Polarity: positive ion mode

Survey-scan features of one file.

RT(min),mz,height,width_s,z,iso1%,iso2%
3.11,105.959,4.1e0,3,-,-,-
3.11,102.031,3.0e0,3,-,-,-
3.12,128.950,5.4e1,5,-,-,-
3.12,309.141,5.1e0,3,-,-,-
3.13,137.958,4.1e0,4,-,-,-
3.14,171.142,6.1e0,5,-,-,-
3.15,236.930,6.1e0,4,-,-,-
3.15,114.970,1.1e1,6,-,-,-
3.15,115.961,9.1e0,7,-,-,-
3.15,435.194,4.1e0,3,-,-,-
3.17,102.083,8.1e0,4,-,-,-
3.18,321.159,3.9e1,3,-,-,-
3.18,130.067,1.3e1,3,-,-,-
3.21,307.173,5.8e1,4,-,-,-
3.21,140.050,5.1e0,4,-,-,-
3.25,141.964,4.9e1,10,-,-,-
3.25,111.016,3.1e1,8,-,-,-
3.25,143.963,8.9e0,5,-,-,-
3.26,114.972,1.4e1,5,-,-,-
3.26,100.506,7.1e0,7,-,-,-
3.28,117.933,5.1e0,3,-,-,-
3.28,137.065,3.0e0,4,-,-,-
3.30,381.192,3.0e0,4,-,-,-
3.31,374.208,8.1e0,4,-,-,-
3.32,111.983,1.4e1,5,-,-,-
3.34,141.961,4.6e1,6,-,-,-
3.35,149.034,7.0e0,4,-,-,-
3.36,209.159,1.8e1,3,-,-,-
3.37,323.188,7.7e0,5,-,-,-
3.37,145.090,8.1e0,4,-,-,-
3.37,405.208,7.1e0,4,-,-,-
3.38,115.966,2.1e1,8,-,-,-
3.39,179.072,4.1e0,4,-,-,-
3.40,111.022,2.7e1,3,-,-,-
3.40,169.979,1.5e1,9,-,-,-
3.41,130.969,7.2e1,37,-,-,-
3.41,139.021,1.1e1,4,-,-,-
3.41,100.508,1.1e1,5,-,-,-
3.42,141.965,5.4e1,6,-,-,-
3.42,113.966,7.0e1,39,-,-,-
